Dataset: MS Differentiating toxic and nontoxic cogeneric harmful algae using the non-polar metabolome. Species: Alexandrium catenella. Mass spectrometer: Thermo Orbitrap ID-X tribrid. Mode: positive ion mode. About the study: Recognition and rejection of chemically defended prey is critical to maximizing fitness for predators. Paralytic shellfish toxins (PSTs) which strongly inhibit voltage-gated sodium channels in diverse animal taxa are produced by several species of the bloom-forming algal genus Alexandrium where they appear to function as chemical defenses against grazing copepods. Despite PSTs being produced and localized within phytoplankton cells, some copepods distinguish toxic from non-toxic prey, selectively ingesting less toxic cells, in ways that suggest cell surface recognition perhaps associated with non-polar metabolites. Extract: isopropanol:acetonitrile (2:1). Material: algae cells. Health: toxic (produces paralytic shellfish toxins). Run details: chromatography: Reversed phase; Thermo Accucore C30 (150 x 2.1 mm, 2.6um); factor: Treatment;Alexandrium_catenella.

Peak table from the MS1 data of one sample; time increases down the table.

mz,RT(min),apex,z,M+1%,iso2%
1447.958,3.37,7.9e5,1,45,-
834.540,3.37,6.8e5,1,41,-
536.588,3.37,6.2e5,1,46,-
936.693,3.37,4.9e5,1,41,48
799.591,3.38,3.6e6,-,-,-
903.667,3.38,2.9e6,1,65,17
954.615,3.38,2.3e6,1,56,20
865.579,3.38,1.2e6,-,-,-
824.646,3.38,6.4e5,1,54,-
492.405,3.38,5.4e5,-,-,-
811.497,3.39,1.2e6,1,51,-
539.428,3.39,6.7e5,-,-,-
638.463,3.39,6.4e5,-,-,-
778.538,3.39,6.3e5,1,58,-
959.570,3.39,4.9e5,1,68,30
815.805,3.40,4.5e6,1,49,14
441.453,3.40,2.7e6,1,28,-
470.504,3.40,2.0e6,1,26,-
746.534,3.40,1.3e6,1,37,30
562.504,3.40,1.3e6,1,38,-
754.583,3.40,7.6e5,1,59,-
455.468,3.40,6.3e5,-,-,-
485.516,3.40,5.6e5,1,31,-
604.551,3.40,4.9e5,1,40,-
419.397,3.41,3.9e6,1,34,7
1212.213,3.41,2.1e6,1,88,34
880.928,3.41,2.1e6,1,46,10
787.693,3.41,1.2e6,-,-,-
712.572,3.41,5.8e5,1,40,-
512.551,3.41,5.8e5,1,45,-
894.944,3.41,5.7e5,1,53,-
977.839,3.41,5.0e5,1,76,-
442.473,3.42,3.2e6,1,32,7
859.539,3.42,1.5e6,1,44,14
835.641,3.42,1.0e6,1,53,23
748.572,3.43,3.0e6,1,55,15
1256.736,3.44,7.4e5,1,66,30
576.483,3.45,4.7e5,-,-,-
871.533,3.46,1.2e6,1,64,-
780.620,3.46,8.7e5,1,67,22
670.504,3.46,7.5e5,1,44,-
800.567,3.46,6.7e5,2,112,-
857.625,3.46,5.1e5,1,60,-
832.557,3.46,4.9e5,1,47,-
956.638,3.47,1.6e6,1,63,27
436.342,3.47,8.4e5,1,23,-
642.473,3.47,6.9e5,1,50,-
626.536,3.47,6.1e5,1,56,-
811.461,3.47,5.3e5,-,-,-
650.536,3.47,4.7e5,1,46,-
866.578,3.48,4.7e6,1,58,15
824.604,3.48,2.6e6,1,58,17
780.599,3.48,2.0e6,1,56,10
626.478,3.48,1.7e6,1,44,10
760.573,3.48,9.0e5,1,66,-
894.609,3.48,6.7e5,1,78,22
764.604,3.49,2.4e6,1,56,16
943.662,3.49,9.1e5,1,52,15
837.584,3.49,5.4e5,1,42,-
605.478,3.49,5.4e5,-,-,-
856.630,3.49,4.8e5,1,61,64
724.573,3.50,3.5e6,1,45,11
678.509,3.50,2.3e6,1,49,-
391.284,3.50,1.5e6,-,-,-
598.504,3.50,5.2e5,1,40,-
1585.068,3.50,2.2e6,1,128,74
789.479,3.50,2.0e6,-,-,-
787.523,3.50,2.0e6,1,22,-
1685.099,3.50,1.8e6,1,93,50
775.582,3.50,1.4e6,1,15,-
938.672,3.50,1.3e6,1,54,-
1585.569,3.50,1.2e6,2,245,-
1568.041,3.50,9.9e5,1,112,55
1668.072,3.50,8.8e5,1,76,42
624.462,3.50,8.2e5,1,54,-
690.531,3.50,7.6e5,-,-,-
1651.046,3.50,5.9e5,1,132,53
1588.075,3.50,5.7e5,-,-,-
1635.083,3.50,5.2e5,2,181,-
447.347,3.50,4.7e5,1,23,-
1551.015,3.51,1.9e6,1,69,38
952.687,3.51,9.3e5,1,67,23
889.511,3.51,6.7e5,1,65,-
887.555,3.51,6.2e5,1,53,-
854.602,3.51,5.4e5,1,52,-
788.526,3.51,4.9e5,-,-,-
698.557,3.52,2.1e6,1,51,9
812.556,3.52,1.5e6,1,48,-
794.578,3.52,1.3e6,1,41,-
710.557,3.53,2.2e6,1,47,-
790.483,3.53,9.7e5,1,26,-
894.667,3.53,8.6e5,1,64,-
792.562,3.53,7.6e5,1,46,-
371.316,3.53,7.3e5,-,-,-
716.546,3.53,6.6e5,1,47,-
983.574,3.53,5.0e5,1,82,-
794.827,3.53,4.6e5,-,-,-
828.656,3.54,1.5e6,1,51,-
831.098,3.54,5.5e5,-,-,-
768.547,3.55,6.4e5,-,-,-
874.619,3.56,9.8e5,1,63,-
812.605,3.56,7.8e5,-,-,-
807.574,3.57,4.6e6,1,57,15
793.558,3.57,1.4e6,1,72,-
930.615,3.57,1.4e6,-,-,-
842.578,3.57,9.2e5,1,66,-
736.594,3.57,8.1e5,1,41,-
873.628,3.57,5.7e5,-,-,-
423.431,3.57,5.1e5,-,-,-
1099.638,3.58,1.8e6,1,63,30
813.606,3.58,6.8e5,-,-,-
872.625,3.58,6.1e5,-,-,-
661.476,3.58,5.7e5,-,-,-
429.373,3.58,4.6e5,-,-,-
818.631,3.59,4.8e6,1,10,-
639.494,3.59,3.9e6,1,37,-
656.521,3.59,2.0e6,1,58,-
770.593,3.59,1.5e6,1,59,-
762.528,3.59,8.4e5,-,-,-
821.270,3.59,6.1e5,-,-,-
808.049,3.59,4.7e5,-,-,-
490.447,3.60,3.9e6,1,31,-
956.631,3.60,1.8e6,1,51,20
173.449,3.60,1.2e6,-,-,-
518.478,3.60,8.1e5,-,-,-
819.633,3.60,7.7e5,-,-,-
686.557,3.60,5.4e5,1,58,-
560.525,3.60,4.7e5,-,-,-
883.533,3.61,1.1e6,1,48,21
623.503,3.61,8.5e5,-,-,-
867.594,3.62,1.5e6,1,53,-
626.478,3.62,1.3e6,1,43,-
905.515,3.62,9.7e5,1,52,-
859.590,3.62,7.2e5,1,35,-
700.551,3.62,5.7e5,1,47,-
747.502,3.63,2.2e6,1,41,-
173.448,3.63,7.4e5,-,-,-
770.578,3.63,6.8e5,1,47,-
352.357,3.63,5.3e5,-,-,-
531.408,3.64,4.8e6,1,32,6
576.466,3.64,2.9e6,1,38,7
618.513,3.64,1.6e6,1,38,14
1495.085,3.64,1.0e6,1,98,64
955.506,3.64,4.8e5,1,63,-
774.549,3.65,3.6e6,1,41,9
1256.897,3.65,2.3e6,1,76,36
748.549,3.65,1.1e6,1,70,34
632.528,3.65,1.1e6,1,44,-
553.390,3.65,1.1e6,-,-,-
1036.618,3.65,7.2e5,1,74,37
698.499,3.66,1.3e6,1,53,12
726.531,3.66,1.2e6,1,46,10
768.578,3.66,1.0e6,1,46,-
966.682,3.67,8.5e5,1,91,29
657.449,3.68,2.0e6,1,45,9
680.525,3.68,1.6e6,1,43,9
1232.736,3.68,1.1e6,1,68,-
886.571,3.68,6.9e5,1,55,-
371.316,3.68,6.4e5,-,-,-
624.462,3.68,5.8e5,1,43,-
1066.813,3.69,1.2e6,1,67,23
740.604,3.69,9.5e5,1,46,16
411.431,3.69,6.4e5,1,30,-
892.594,3.69,5.1e5,1,74,27
956.631,3.70,1.1e6,1,57,17
692.567,3.70,8.3e5,1,34,11
1015.600,3.70,8.0e5,1,69,36
726.588,3.70,5.7e5,1,44,-
640.588,3.71,1.2e6,1,45,10
865.638,3.71,1.1e6,1,54,16
703.505,3.72,8.9e5,1,42,-
697.423,3.72,4.7e5,1,59,-
1144.699,3.73,2.5e6,1,62,23
821.589,3.73,1.5e6,-,-,-
436.342,3.73,1.2e6,1,30,5
810.540,3.73,9.0e5,1,54,33
478.389,3.73,7.7e5,-,-,-
1149.654,3.73,5.5e5,1,73,23
882.645,3.74,5.2e5,1,54,-
766.547,3.75,1.1e6,1,49,13
416.373,3.75,5.3e5,1,32,-
717.526,3.76,1.8e6,1,40,8
924.693,3.76,8.6e5,1,54,27
771.502,3.76,7.0e5,1,55,16
1044.668,3.76,5.5e5,1,53,25
923.517,3.76,5.1e5,1,74,-
792.563,3.77,3.5e6,1,46,12
798.588,3.77,2.4e6,1,53,-
797.518,3.77,1.9e6,1,46,10
675.492,3.77,1.4e6,-,-,-
698.568,3.77,6.6e5,1,43,-
942.703,3.77,6.4e5,1,65,16
624.462,3.77,5.9e5,1,46,-
820.593,3.77,4.9e5,-,-,-
635.499,3.77,4.8e5,1,37,-
858.645,3.78,1.6e6,1,67,17
956.638,3.78,6.9e5,1,59,-
902.614,3.78,6.6e5,1,70,-
636.520,3.78,6.4e5,1,44,-
960.662,3.78,5.2e5,1,60,-
628.494,3.79,2.5e6,1,48,-
842.650,3.79,2.0e6,1,50,-
712.572,3.79,9.2e5,1,41,-
830.672,3.79,5.0e5,-,-,-
784.558,3.79,4.9e5,-,-,-
1070.683,3.80,1.0e6,1,57,-
564.619,3.80,6.6e5,-,-,-
838.559,3.80,5.7e5,-,-,-
881.610,3.81,1.2e6,-,-,-
809.588,3.82,3.6e6,1,47,20
576.462,3.82,1.9e6,-,-,-
1715.201,3.82,7.2e5,-,-,-
1453.107,3.82,7.0e5,-,-,-
611.536,3.82,6.8e5,-,-,-
1624.188,3.83,1.7e6,-,-,-
795.574,3.83,1.7e6,1,37,-
692.531,3.84,2.0e6,-,-,-
173.448,3.84,1.6e6,-,-,-
794.203,3.84,1.6e6,-,-,-
807.083,3.84,1.6e6,-,-,-
795.192,3.84,8.2e5,-,-,-
738.528,3.85,2.1e6,-,-,-
1611.691,3.85,1.3e6,2,109,-
808.098,3.85,1.0e6,-,-,-
1850.477,3.85,7.9e5,-,-,-
200.277,3.85,6.6e5,-,-,-
200.276,3.85,6.2e5,-,-,-
1622.182,3.86,2.6e6,1,99,-
652.478,3.86,8.3e5,2,70,-
1500.168,3.87,1.3e6,1,130,-
1626.216,3.87,7.4e5,-,-,-
799.593,3.87,6.1e5,-,-,-
396.420,3.88,3.0e6,1,31,-
1481.069,3.88,2.2e6,1,108,48
173.449,3.88,2.0e6,-,-,-
446.420,3.88,1.7e6,-,-,-
1625.191,3.88,7.5e5,-,-,-
698.499,3.89,4.8e6,1,44,13
928.636,3.89,2.4e6,1,69,31
840.635,3.89,2.3e6,1,52,-
945.662,3.89,8.8e5,1,48,-
575.503,3.89,8.1e5,-,-,-
768.578,3.91,1.5e6,1,52,-
890.573,3.91,7.9e5,-,-,-
782.593,3.91,5.6e5,-,-,-
726.530,3.92,1.5e6,1,55,-
745.502,3.92,1.0e6,1,36,-
573.488,3.93,1.3e6,1,47,-
767.484,3.93,9.5e5,1,53,-
552.462,3.93,9.5e5,1,51,-
706.541,3.93,7.5e5,1,54,-
790.560,3.93,6.2e5,1,36,-
858.645,3.93,6.0e5,1,60,-
683.465,3.93,5.8e5,1,48,-
726.588,3.94,3.3e6,1,52,10
768.562,3.94,6.6e5,-,-,-
814.582,3.95,1.3e6,2,134,-
1096.699,3.95,8.1e5,1,50,20
712.572,3.96,2.1e6,1,44,15
772.572,3.96,8.9e5,1,61,-
816.633,3.96,6.9e5,1,59,19
839.528,3.96,2.2e6,1,54,15
698.568,3.96,1.5e6,1,40,-
987.601,3.96,1.5e6,1,63,20
862.604,3.96,6.7e5,1,58,-
935.589,3.96,5.5e5,1,73,22
806.569,3.97,3.8e6,1,58,14
952.666,3.97,3.6e6,1,64,23
675.492,3.97,1.2e6,1,42,12
923.517,3.98,6.2e5,1,66,19
832.585,3.99,4.0e6,1,53,-
752.567,3.99,2.1e6,1,51,11
799.534,3.99,1.9e6,1,55,14
469.484,3.99,1.5e6,-,-,-
815.724,3.99,1.2e6,1,58,-
734.542,3.99,7.4e5,1,39,-
562.504,3.99,6.8e5,1,43,-
822.609,3.99,6.4e5,1,29,-
522.597,4.00,1.2e6,1,46,8
936.991,4.00,1.2e6,1,92,29
919.558,4.00,8.8e5,1,66,-
540.583,4.00,4.6e5,1,52,-
470.504,4.01,3.5e6,1,34,6
498.536,4.01,1.5e6,1,36,7
871.868,4.01,1.3e6,1,56,18
882.615,4.01,9.5e5,1,44,-
941.527,4.02,4.6e6,1,67,17
860.588,4.02,2.2e6,1,45,-
1365.966,4.02,1.5e6,1,108,57
786.588,4.02,7.6e5,1,48,-
625.551,4.02,5.1e5,1,49,-
470.487,4.02,5.1e5,1,15,-
1007.873,4.02,4.9e5,1,59,-
447.428,4.03,2.1e6,1,32,-
578.478,4.03,1.7e6,1,35,9
822.586,4.03,7.7e5,-,-,-
654.509,4.03,6.5e5,1,49,12
583.433,4.04,5.5e5,1,41,-
809.589,4.05,2.3e6,1,56,15
744.562,4.05,1.3e6,1,46,-
628.494,4.05,1.2e6,1,47,10
754.583,4.05,1.2e6,1,53,15
749.518,4.05,5.8e5,1,42,-
1028.632,4.05,4.9e5,1,80,34
760.557,4.06,1.3e6,1,44,-
908.631,4.06,1.3e6,1,56,14
852.635,4.06,1.2e6,1,51,20
1194.818,4.08,1.3e6,1,78,30
944.718,4.08,1.1e6,1,52,25
654.567,4.08,7.4e5,1,46,14
1222.849,4.08,7.1e5,1,75,40
752.604,4.09,3.3e6,1,46,13
817.511,4.09,1.3e6,1,52,13
878.566,4.09,5.2e5,1,36,16
840.586,4.09,4.7e5,1,62,-
839.493,4.10,6.3e5,1,48,-
786.573,4.10,5.8e5,1,45,-
570.488,4.11,1.4e6,1,41,9
610.481,4.11,6.5e5,1,39,-
579.509,4.11,4.6e5,-,-,-
588.499,4.12,3.2e6,1,40,10
694.496,4.12,8.7e5,1,48,9
708.512,4.12,8.6e5,1,44,14
672.552,4.12,6.6e5,1,38,-
731.536,4.12,5.1e5,1,52,-
904.581,4.12,4.9e5,1,50,18
709.480,4.13,3.0e6,1,58,14
451.462,4.13,1.0e6,1,28,-
655.526,4.13,6.9e5,1,47,-
624.567,4.13,5.1e5,1,51,-
538.567,4.13,4.5e5,1,33,-
732.556,4.14,4.2e6,1,60,17
1130.820,4.14,5.7e5,1,85,30
780.562,4.15,3.4e6,1,58,14
794.578,4.15,2.5e6,-,-,-
838.571,4.16,1.8e6,1,48,16
799.533,4.16,1.0e6,-,-,-
949.568,4.16,5.6e5,1,47,24
566.478,4.17,1.9e6,1,39,-
778.547,4.17,1.1e6,1,57,-
814.619,4.17,9.9e5,1,53,15
936.621,4.17,9.2e5,1,57,18
630.509,4.17,4.5e5,1,39,-
667.526,4.18,1.5e6,1,45,14
891.563,4.18,1.4e6,1,65,20
684.552,4.18,1.1e6,1,44,-
864.587,4.18,8.4e5,1,47,19
712.584,4.19,3.4e6,1,48,-
800.528,4.19,1.9e6,1,53,11
978.668,4.19,5.1e5,1,56,-
754.631,4.19,4.8e5,1,53,19
689.508,4.19,4.8e6,1,39,10
1000.724,4.19,2.6e6,1,50,20
930.645,4.19,2.5e6,1,62,20
958.677,4.19,2.5e6,1,61,20
790.539,4.19,1.5e6,1,50,13
1014.739,4.19,1.5e6,1,71,29
405.213,4.19,6.2e5,-,-,-
425.447,4.20,3.3e6,-,-,-
820.594,4.20,1.0e6,1,46,-
935.601,4.20,8.6e5,1,58,21
512.551,4.21,1.4e6,1,34,-
526.567,4.21,7.9e5,-,-,-
748.573,4.21,5.8e5,1,59,-
788.565,4.22,1.8e6,1,45,12
764.544,4.22,1.6e6,1,53,12
934.646,4.22,7.5e5,1,51,23
864.620,4.23,5.5e5,1,51,14
1134.839,4.24,5.7e5,1,76,28
714.588,4.26,1.0e6,1,51,12
518.478,4.26,6.0e5,1,32,-
604.494,4.27,3.3e6,1,41,7
802.619,4.27,2.0e6,1,46,14
609.449,4.27,1.5e6,1,34,-
638.608,4.27,1.4e6,1,45,14
685.480,4.28,3.2e6,1,49,12
708.556,4.28,3.0e6,1,50,15
1094.844,4.28,3.0e6,1,75,26
784.630,4.28,1.5e6,1,55,12
632.525,4.28,4.7e5,1,44,-
775.533,4.29,3.4e6,1,48,11
798.609,4.29,8.3e5,1,46,15
707.536,4.29,4.7e5,1,46,-
602.514,4.31,2.2e6,1,36,8
768.635,4.31,1.2e6,1,47,11
810.573,4.31,1.1e6,1,46,14
554.478,4.31,8.6e5,1,39,11
827.599,4.31,5.8e5,1,47,13
1260.767,4.31,1.2e6,1,64,30
584.504,4.31,7.2e5,1,39,9
624.496,4.31,6.9e5,1,48,-
970.682,4.31,5.3e5,1,57,20
413.266,4.33,6.1e5,-,-,-
668.619,4.34,2.4e6,1,41,10
680.557,4.36,6.7e5,1,45,11
436.342,4.38,1.4e6,-,-,-
478.389,4.39,1.4e6,1,36,5
935.553,4.39,7.5e5,1,48,17
492.405,4.39,6.6e5,-,-,-
416.373,4.39,5.9e5,1,33,-
